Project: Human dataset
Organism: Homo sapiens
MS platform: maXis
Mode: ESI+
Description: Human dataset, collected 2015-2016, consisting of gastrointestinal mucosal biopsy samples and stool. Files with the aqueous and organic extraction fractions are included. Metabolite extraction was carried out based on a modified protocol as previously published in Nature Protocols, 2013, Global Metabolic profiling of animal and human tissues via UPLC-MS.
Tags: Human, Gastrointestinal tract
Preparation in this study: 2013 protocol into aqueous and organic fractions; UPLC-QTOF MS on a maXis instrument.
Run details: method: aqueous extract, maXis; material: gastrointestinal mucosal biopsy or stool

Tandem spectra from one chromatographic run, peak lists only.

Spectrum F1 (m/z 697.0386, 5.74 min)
Peak m/z | rel_int
:-: | :-:
102.0606 | 30
124.0722 | 44
133.0768 | 100
144.0669 | 27
146.0839 | 21
155.0882 | 16
166.0769 | 26
177.0997 | 70
188.0892 | 14
221.1229 | 15

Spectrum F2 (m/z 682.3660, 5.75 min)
Peak m/z | rel_int
:-: | :-:
102.0603 | 16
124.0723 | 21
129.0929 | 10
133.0766 | 100
144.0669 | 16
146.0839 | 16
155.0880 | 20
177.0993 | 78
178.1017 | 10
221.1230 | 15

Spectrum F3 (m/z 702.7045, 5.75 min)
Peak m/z | rel_int
:-: | :-:
102.0617 | 43
124.0720 | 29
133.0773 | 100
144.0675 | 29
146.0838 | 27
155.0879 | 15
166.0776 | 52
177.0997 | 65
188.0899 | 23
221.1221 | 29

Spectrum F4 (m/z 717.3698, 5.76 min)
Peak m/z | rel_int
:-: | :-:
124.0713 | 24
133.0771 | 100
144.0670 | 69
146.0846 | 20
155.0880 | 16
166.0784 | 71
177.1006 | 83
188.0908 | 44
210.1028 | 20
221.1231 | 50

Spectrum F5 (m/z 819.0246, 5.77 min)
Peak m/z | rel_int
:-: | :-:
110.0657 | 23
120.0744 | 26
171.1038 | 30
199.0976 | 46
221.1012 | 21
300.1389 | 17
318.1495 | 100
319.1519 | 18
337.1801 | 23
365.1747 | 26

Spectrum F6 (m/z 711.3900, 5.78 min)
Peak m/z | rel_int
:-: | :-:
102.0630 | 54
124.0741 | 38
133.0790 | 100
134.0823 | 17
144.0684 | 21
146.0864 | 27
155.0912 | 27
166.0805 | 15
177.1030 | 53
221.1267 | 14

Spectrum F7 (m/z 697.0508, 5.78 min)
Peak m/z | rel_int
:-: | :-:
102.0628 | 24
124.0748 | 43
129.0962 | 15
133.0794 | 100
144.0681 | 19
146.0869 | 21
155.0904 | 17
166.0790 | 14
177.1025 | 45
221.1254 | 17

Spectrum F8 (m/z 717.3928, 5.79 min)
Peak m/z | rel_int
:-: | :-:
124.0741 | 34
133.0787 | 100
144.0694 | 71
146.0868 | 36
155.0908 | 29
166.0806 | 52
177.1034 | 70
188.0927 | 38
210.1073 | 24
221.1252 | 34

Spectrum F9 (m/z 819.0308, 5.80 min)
Peak m/z | rel_int
:-: | :-:
110.0669 | 25
120.0761 | 28
171.1052 | 34
199.0988 | 42
221.1032 | 17
282.1317 | 18
300.1404 | 27
318.1519 | 100
337.1829 | 27
365.1768 | 27

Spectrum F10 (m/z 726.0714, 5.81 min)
Peak m/z | rel_int
:-: | :-:
102.0631 | 52
124.0750 | 49
129.0966 | 13
133.0799 | 100
134.0835 | 15
144.0687 | 20
146.0871 | 39
155.0927 | 38
177.1046 | 81
221.1287 | 20

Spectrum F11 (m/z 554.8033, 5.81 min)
Peak m/z | rel_int
:-: | :-:
102.0633 | 63
124.0755 | 48
133.0801 | 100
144.0708 | 30
146.0878 | 23
155.0926 | 16
166.0817 | 26
168.0999 | 12
177.1043 | 59
221.1288 | 20

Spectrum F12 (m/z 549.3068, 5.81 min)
Peak m/z | rel_int
:-: | :-:
102.0635 | 45
124.0741 | 31
133.0803 | 100
144.0702 | 36
146.0873 | 25
155.0917 | 19
166.0820 | 19
177.1037 | 58
221.1291 | 17
393.1909 | 19

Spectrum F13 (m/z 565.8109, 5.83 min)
Peak m/z | rel_int
:-: | :-:
102.0633 | 53
124.0750 | 46
131.0632 | 8
133.0800 | 100
144.0713 | 26
146.0874 | 26
155.0916 | 16
166.0820 | 15
177.1048 | 57
221.1292 | 13

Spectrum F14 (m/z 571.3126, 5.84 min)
Peak m/z | rel_int
:-: | :-:
102.0632 | 36
124.0751 | 33
133.0802 | 100
138.0260 | 12
144.0707 | 36
146.0873 | 32
166.0829 | 27
177.1048 | 56
188.0945 | 21
221.1281 | 21

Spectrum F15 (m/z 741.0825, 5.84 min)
Peak m/z | rel_int
:-: | :-:
102.0639 | 34
124.0763 | 39
129.0966 | 33
133.0802 | 100
146.0878 | 29
155.0921 | 31
166.0829 | 17
177.1040 | 79
199.1129 | 15
221.1283 | 24

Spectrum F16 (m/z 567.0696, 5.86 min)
Peak m/z | rel_int
:-: | :-:
102.0634 | 46
124.0755 | 26
133.0806 | 100
144.0694 | 12
146.0875 | 21
155.0945 | 10
166.0831 | 9
177.1043 | 48
188.0940 | 9
221.1274 | 10

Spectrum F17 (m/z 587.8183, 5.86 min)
Peak m/z | rel_int
:-: | :-:
102.0636 | 29
124.0760 | 22
133.0806 | 89
144.0708 | 46
146.0870 | 31
166.0832 | 48
177.1050 | 100
188.0960 | 17
221.1299 | 19
437.2158 | 12

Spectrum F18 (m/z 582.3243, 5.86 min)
Peak m/z | rel_int
:-: | :-:
102.0636 | 40
124.0754 | 28
133.0805 | 100
144.0710 | 34
146.0862 | 25
155.0926 | 16
166.0836 | 19
168.0997 | 10
177.1043 | 65
221.1280 | 17

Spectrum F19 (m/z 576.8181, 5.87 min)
Peak m/z | rel_int
:-: | :-:
102.0637 | 43
124.0751 | 47
133.0808 | 100
144.0713 | 14
146.0877 | 24
155.0920 | 15
166.0828 | 8
177.1047 | 55
188.0967 | 9
221.1293 | 12

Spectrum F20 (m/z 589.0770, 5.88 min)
Peak m/z | rel_int
:-: | :-:
102.0628 | 60
124.0751 | 43
133.0800 | 100
134.0835 | 8
144.0704 | 15
146.0872 | 26
155.0919 | 13
166.0819 | 8
177.1041 | 47
221.1278 | 11

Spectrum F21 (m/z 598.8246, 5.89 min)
Peak m/z | rel_int
:-: | :-:
102.0631 | 34
124.0750 | 32
133.0799 | 100
144.0698 | 38
146.0870 | 20
155.0916 | 15
166.0818 | 30
177.1033 | 59
188.0934 | 15
221.1280 | 15

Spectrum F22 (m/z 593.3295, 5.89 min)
Peak m/z | rel_int
:-: | :-:
102.0628 | 49
124.0747 | 50
133.0802 | 100
144.0695 | 28
146.0864 | 29
155.0916 | 12
166.0819 | 26
177.1036 | 77
188.0941 | 9
221.1278 | 12

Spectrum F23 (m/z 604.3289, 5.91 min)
Peak m/z | rel_int
:-: | :-:
102.0616 | 47
124.0738 | 40
133.0781 | 100
144.0687 | 27
146.0848 | 33
155.0892 | 17
166.0795 | 17
177.1016 | 68
210.1049 | 14
221.1244 | 15

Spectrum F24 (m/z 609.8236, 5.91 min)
Peak m/z | rel_int
:-: | :-:
102.0620 | 38
124.0729 | 46
133.0782 | 100
144.0681 | 31
146.0849 | 25
155.0894 | 18
166.0795 | 15
177.1012 | 59
188.0923 | 11
221.1255 | 11

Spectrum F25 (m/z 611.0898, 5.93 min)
Peak m/z | rel_int
:-: | :-:
102.0628 | 48
124.0749 | 35
133.0798 | 100
134.0821 | 7
144.0704 | 14
146.0863 | 22
155.0909 | 14
166.0816 | 11
177.1032 | 57
221.1258 | 9

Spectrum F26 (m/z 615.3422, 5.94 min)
Peak m/z | rel_int
:-: | :-:
102.0629 | 35
124.0746 | 36
133.0798 | 100
144.0704 | 29
146.0865 | 28
155.0908 | 24
166.0813 | 21
177.1033 | 64
188.0936 | 11
221.1287 | 15

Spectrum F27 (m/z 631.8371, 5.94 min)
Peak m/z | rel_int
:-: | :-:
102.0631 | 24
124.0752 | 28
133.0797 | 100
144.0697 | 60
146.0861 | 27
166.0821 | 42
177.1037 | 73
188.0938 | 29
221.1282 | 23
232.1174 | 13

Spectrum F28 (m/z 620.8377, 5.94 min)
Peak m/z | rel_int
:-: | :-:
102.0627 | 36
124.0750 | 30
133.0798 | 100
144.0699 | 16
146.0860 | 17
177.1033 | 44
475.9709 | 15
477.9659 | 22
539.9798 | 66
557.9896 | 20

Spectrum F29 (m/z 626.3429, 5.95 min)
Peak m/z | rel_int
:-: | :-:
102.0631 | 37
124.0752 | 35
133.0794 | 100
144.0694 | 28
146.0869 | 31
155.0916 | 13
166.0817 | 18
177.1037 | 60
221.1282 | 14
623.0030 | 32

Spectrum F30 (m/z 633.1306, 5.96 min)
Peak m/z | rel_int
:-: | :-:
102.0677 | 37
124.0807 | 33
131.0701 | 9
133.0861 | 100
144.0771 | 19
146.0936 | 21
155.0983 | 18
166.0896 | 13
177.1120 | 63
221.1375 | 12
